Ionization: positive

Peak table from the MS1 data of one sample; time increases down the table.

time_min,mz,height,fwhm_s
16.49,555.560,4.9e1,14
16.49,558.497,3.9e1,4
16.49,587.515,3.2e1,6
16.49,407.327,1.9e1,3
16.49,493.448,1.8e1,5
16.49,105.961,1.0e1,5
16.50,623.631,5.4e1,4
16.50,714.683,2.6e1,3
16.50,492.449,2.0e1,2
16.50,479.438,1.9e1,4
16.50,481.448,1.8e1,15
16.51,397.322,6.6e1,9
16.51,614.550,6.0e1,8
16.51,658.617,5.6e1,3
16.51,643.581,4.4e1,5
16.51,634.876,3.2e1,10
16.51,691.669,3.1e1,3
16.52,542.462,2.3e1,4
16.52,170.097,1.6e1,5
16.52,870.779,1.5e1,5
16.52,641.687,1.2e1,5
16.52,540.543,6.5e1,4
16.52,527.531,3.3e1,6
16.52,669.593,2.9e1,5
16.52,530.474,2.4e1,10
16.52,545.485,2.0e1,5
16.52,449.370,1.8e1,8
16.52,283.225,1.3e1,7
16.53,595.594,6.4e1,10
16.53,567.555,5.9e1,10
16.53,561.513,4.7e1,3
16.53,496.485,4.6e1,5
16.53,610.167,3.7e1,5
16.53,471.323,2.4e1,4
16.54,579.554,6.5e1,6
16.54,678.683,6.1e1,17
16.54,647.622,5.3e1,5
16.54,570.577,4.6e1,5
16.54,572.512,4.6e1,6
16.54,661.486,4.5e1,5
16.54,525.522,3.0e1,4
16.55,623.619,6.2e1,7
16.55,672.637,5.7e1,4
16.55,591.553,5.4e1,4
16.55,657.605,3.9e1,6
16.55,682.623,3.8e1,4
16.55,544.475,3.6e1,3
16.55,535.504,3.3e1,3
16.55,730.714,2.9e1,9
16.55,102.093,1.9e1,2
16.55,136.024,1.5e1,4
16.56,631.585,5.7e1,17
16.56,537.514,5.3e1,10
16.56,147.929,1.8e1,4
16.56,722.600,1.4e1,4
16.57,546.489,5.4e1,8
16.57,610.184,5.1e1,9
16.57,413.279,4.8e1,5
16.57,651.659,4.7e1,4
16.57,494.474,3.6e1,2
16.57,443.333,3.6e1,10
16.57,115.085,3.6e1,13
16.57,677.666,3.2e1,6
16.57,513.521,2.4e1,8
16.57,139.989,1.9e1,7
16.57,493.456,1.5e1,6
16.57,551.521,5.2e1,4
16.57,589.539,5.0e1,8
16.57,734.762,4.3e1,4
16.57,673.637,3.5e1,5
16.57,521.482,3.1e1,7
16.57,500.503,3.0e1,4
16.57,492.455,2.8e1,3
16.57,611.172,2.7e1,4
16.57,341.273,2.1e1,6
16.57,748.751,1.4e1,4
16.57,105.955,1.2e1,6
16.58,510.501,6.4e1,3
16.58,591.561,6.2e1,11
16.58,649.629,4.7e1,2
16.58,523.497,4.0e1,7
16.58,701.668,3.3e1,4
16.58,625.634,3.1e1,12
16.58,429.293,1.7e1,5
16.59,512.516,5.5e1,3
16.59,575.527,5.0e1,13
16.59,689.665,3.6e1,7
16.59,714.676,3.2e1,8
16.59,693.682,3.0e1,4
16.59,186.148,2.7e1,13
16.59,147.935,2.2e1,8
16.59,489.401,1.6e1,4
16.59,673.889,1.5e1,6
16.60,265.962,6.5e1,6
16.60,586.524,4.9e1,4
16.60,547.491,3.2e1,6
16.60,612.176,2.2e1,8
16.60,449.359,1.8e1,5
16.61,563.525,4.9e1,3
16.61,611.615,4.2e1,4
16.61,494.461,4.1e1,2
16.61,639.653,3.5e1,5
16.61,669.607,2.7e1,5
16.61,625.522,2.4e1,10
16.61,497.467,2.1e1,4
16.61,421.330,1.9e1,7
16.61,100.505,1.0e1,6
16.62,688.663,6.0e1,4
16.62,690.682,5.2e1,8
16.62,482.462,3.4e1,6
16.63,595.585,6.9e1,16
16.63,526.527,5.9e1,10
16.63,566.895,4.5e1,6
16.63,573.496,4.1e1,7
16.63,656.602,4.0e1,5
16.63,487.359,3.2e1,5
16.63,458.473,1.4e1,5
16.63,617.562,5.4e1,4
16.63,637.625,5.3e1,6
16.63,583.587,5.0e1,19
16.63,529.404,4.5e1,5
16.63,684.638,4.0e1,5
16.63,539.540,3.9e1,4
16.63,353.300,3.7e1,4
16.63,599.526,3.6e1,4
16.63,542.557,3.1e1,3
16.64,535.495,4.0e1,4
16.64,698.653,3.1e1,11
16.64,469.925,2.7e1,6
16.64,605.903,1.9e1,4
16.64,454.427,1.6e1,7
16.65,629.566,4.6e1,6
16.65,496.481,4.3e1,3
16.65,651.637,3.9e1,5
16.65,675.637,3.7e1,5
16.65,708.739,3.0e1,5
16.65,383.280,1.9e1,5
16.66,522.496,6.4e1,9
16.66,663.658,4.6e1,3
16.66,480.442,3.5e1,7
16.66,484.488,3.4e1,7
16.66,338.339,3.0e1,4
16.66,497.474,2.5e1,9
16.67,494.463,3.2e1,3
16.67,478.436,2.0e1,6
16.67,545.469,1.9e1,3
16.67,838.811,1.8e1,6
16.67,124.088,1.5e1,4
16.68,565.546,6.0e1,13
16.68,429.241,4.6e1,5
16.68,436.352,4.2e1,4
16.68,556.567,4.0e1,10
16.68,422.343,3.2e1,5
16.68,726.666,2.2e1,5
16.68,870.761,1.2e1,4
16.68,686.651,5.5e1,4
16.68,649.636,5.1e1,5
16.68,279.160,4.1e1,5
16.68,167.036,3.5e1,2
16.68,571.603,1.5e1,4
16.69,526.531,6.3e1,8
16.69,678.661,5.7e1,5
16.69,539.524,4.8e1,3
16.69,600.539,4.8e1,10
16.69,371.312,4.5e1,4
16.69,679.671,4.1e1,5
16.69,587.524,3.8e1,7
16.69,533.466,2.9e1,3
16.69,537.908,2.6e1,10
16.70,638.645,7.0e1,12
16.70,783.574,6.0e1,4
16.70,686.658,5.0e1,15
16.70,643.591,4.5e1,7
16.70,663.646,4.4e1,4
16.70,670.611,3.9e1,9
16.70,584.601,3.6e1,6
16.70,715.697,2.1e1,5
16.71,674.651,6.6e1,16
16.71,672.627,5.9e1,11
16.71,614.556,5.8e1,13
16.71,659.611,3.8e1,5
16.71,643.578,3.7e1,5
16.71,558.495,3.1e1,5
16.71,355.281,3.0e1,13
16.71,407.325,2.1e1,9
16.72,615.551,4.7e1,11
16.72,645.597,4.6e1,4
16.72,687.645,3.8e1,4
16.72,544.472,3.8e1,5
16.72,634.884,3.2e1,8
16.72,401.937,2.6e1,5
16.72,504.452,2.1e1,7
16.72,462.848,1.6e1,5
16.72,149.929,1.5e1,4
16.72,401.290,1.4e1,4
16.73,619.583,6.2e1,4
16.73,690.664,6.1e1,6
16.73,637.615,5.7e1,3
16.73,585.507,3.4e1,5
16.74,144.982,7.0e1,5
16.74,512.513,6.5e1,11
16.74,560.513,6.4e1,23
16.74,672.640,6.2e1,6
16.74,555.566,3.9e1,7
16.74,601.544,3.8e1,8
16.74,654.583,3.8e1,3
16.74,719.682,2.9e1,11
16.74,401.932,2.9e1,5
16.74,686.447,2.0e1,4
16.74,464.428,1.5e1,5
16.75,664.654,7.1e1,4
16.75,593.567,6.7e1,4
16.75,676.671,6.2e1,12
16.75,732.726,3.1e1,6
16.75,421.336,2.6e1,9
16.75,743.716,2.3e1,6
16.75,483.462,1.9e1,3
16.76,574.533,6.3e1,10
16.76,565.548,6.2e1,9
16.76,577.538,6.0e1,11
16.76,603.556,5.9e1,21
16.76,498.500,4.4e1,8
16.76,103.957,2.9e1,7
16.76,722.751,2.7e1,6
16.76,669.596,2.5e1,6
16.76,530.846,1.9e1,6
16.76,102.091,1.8e1,13
16.76,359.233,1.3e1,6
16.77,546.499,4.7e1,11
16.77,665.678,4.3e1,4
16.77,498.489,4.0e1,12
16.77,634.871,3.9e1,8
16.77,718.699,3.2e1,7
16.77,533.472,2.9e1,5
16.77,499.400,1.9e1,6
16.77,301.143,1.7e1,3
16.78,581.573,7.0e1,17
16.78,265.965,6.3e1,2
16.78,563.521,5.4e1,6
16.78,600.545,5.0e1,8
16.78,508.492,4.6e1,5
16.78,575.520,4.4e1,3
16.78,673.629,3.5e1,12
16.78,547.505,3.4e1,12
16.78,514.532,3.0e1,6
16.78,500.518,1.8e1,5
16.79,674.643,6.8e1,10
16.79,551.532,5.1e1,5
16.79,686.643,4.7e1,4
16.79,663.655,4.3e1,4
16.79,556.580,3.4e1,6
16.79,197.972,2.2e1,4
16.79,453.413,1.1e1,3
16.79,628.567,7.0e1,16
16.79,633.613,6.7e1,15
16.79,510.490,5.9e1,7
16.79,700.665,4.3e1,5
16.79,147.934,2.2e1,8
16.80,644.597,7.1e1,7
16.80,658.624,6.6e1,7
16.80,406.331,6.4e1,10
16.80,496.480,4.6e1,4
16.80,544.471,3.7e1,5
16.80,518.461,3.2e1,8
16.80,529.417,2.8e1,9
16.80,685.433,2.4e1,9
16.80,483.478,1.4e1,3
16.81,607.585,7.0e1,3
16.81,534.497,6.2e1,19
16.81,670.623,5.0e1,7
16.81,584.601,4.9e1,3
16.81,535.497,4.3e1,15
16.81,655.589,3.9e1,6
16.81,528.545,3.4e1,4
16.81,478.438,2.5e1,3
16.81,727.674,1.8e1,7
16.81,449.358,1.8e1,5
16.81,786.763,1.5e1,6
16.82,677.659,4.6e1,5
16.82,492.450,3.4e1,6
16.82,509.493,2.8e1,4
16.82,326.877,2.6e1,10
16.83,619.585,5.9e1,7
16.83,537.519,4.7e1,7
16.83,541.556,3.7e1,6
16.83,726.683,3.0e1,6
16.83,485.364,2.1e1,10
16.83,149.934,2.0e1,4
16.83,491.424,1.8e1,5
16.83,768.755,1.7e1,6
16.83,124.086,1.3e1,3
16.84,595.596,6.6e1,7
16.84,633.597,6.2e1,9
16.84,631.579,5.4e1,3
16.84,651.633,5.0e1,3
16.84,685.623,2.5e1,6
16.84,524.836,1.1e1,4
16.85,577.548,6.4e1,4
16.85,649.639,5.8e1,3
16.85,555.556,4.8e1,9
16.85,698.653,4.3e1,6
16.85,569.579,4.2e1,5
16.85,575.525,4.1e1,4
16.85,687.642,2.8e1,4
16.85,484.493,2.7e1,5
16.85,103.953,2.2e1,12
16.85,735.761,1.6e1,5
16.85,522.490,5.9e1,7
16.85,663.642,5.2e1,4
16.85,443.331,5.0e1,10
16.85,744.717,3.4e1,7
16.85,527.522,2.8e1,4
16.85,683.615,2.4e1,5
16.85,470.462,2.1e1,6
16.85,452.410,1.6e1,4
16.85,499.509,1.4e1,5
16.86,623.615,6.8e1,13
16.86,686.651,5.1e1,5
16.86,599.528,4.5e1,6
16.86,506.470,4.3e1,20
16.86,641.564,3.9e1,5
16.86,639.647,3.4e1,8
16.86,103.958,2.2e1,5
16.86,551.191,1.9e1,3
16.87,541.118,7.1e1,5
16.87,537.161,7.0e1,6
16.87,538.165,5.4e1,7
16.87,718.685,4.8e1,5
16.87,549.516,4.7e1,11
16.87,521.476,4.5e1,5
16.87,558.485,3.8e1,7
16.87,497.479,2.5e1,11
16.87,341.260,2.0e1,4
16.87,741.876,1.8e1,8
16.87,136.018,1.7e1,9
16.87,477.407,1.4e1,3
16.88,637.631,5.9e1,8
16.88,665.667,3.9e1,9
16.88,504.450,2.6e1,5
16.88,478.427,2.2e1,5
16.88,938.759,1.6e1,4
16.89,560.506,6.6e1,5
16.89,628.568,6.5e1,3
16.89,654.589,5.1e1,4
16.89,566.882,4.6e1,10
16.89,498.498,4.1e1,11
16.89,653.672,3.3e1,4
16.89,702.865,2.9e1,3
16.89,557.479,2.5e1,4
16.89,802.786,2.2e1,4
16.89,537.915,1.9e1,5
16.89,737.730,1.6e1,4
16.90,677.657,5.3e1,4
16.90,537.513,4.4e1,4
16.90,371.307,3.6e1,4
16.90,102.085,2.9e1,7
16.90,355.279,2.8e1,6
16.90,519.463,2.7e1,3
16.90,653.568,2.2e1,8
16.90,313.242,1.9e1,3
16.90,721.740,1.5e1,5
16.90,762.683,1.4e1,5
16.90,362.924,6.8e1,9
16.90,637.641,6.3e1,5
16.90,565.544,6.2e1,8
16.90,510.501,5.3e1,4
16.90,651.657,5.2e1,5
16.90,498.901,4.1e1,13
16.90,484.480,3.7e1,8
16.90,541.549,3.2e1,6
16.90,533.475,3.1e1,7
16.90,383.277,1.8e1,4
16.90,756.705,1.7e1,3
16.90,170.094,1.6e1,6
16.90,462.851,1.6e1,4
16.91,614.564,5.9e1,8
16.91,546.485,5.1e1,5
16.91,586.523,5.1e1,11
16.91,601.535,5.0e1,16
16.91,530.837,2.6e1,6
16.91,397.307,2.2e1,4
16.91,625.541,2.0e1,4
16.92,690.673,6.6e1,7
16.92,645.603,6.2e1,11
16.92,598.624,3.2e1,3
16.93,670.615,4.9e1,8
16.93,714.687,4.5e1,4
16.93,561.500,4.4e1,5
16.93,634.860,4.2e1,8
16.93,712.672,3.2e1,10
16.93,575.404,2.1e1,5
16.94,579.559,7.0e1,6
16.94,637.625,5.5e1,4
16.94,575.534,4.9e1,6
16.94,741.690,1.8e1,5
16.95,649.631,5.8e1,8
16.95,718.712,4.3e1,6
16.95,734.759,4.2e1,7
16.95,566.893,4.1e1,8
16.95,685.620,3.0e1,3
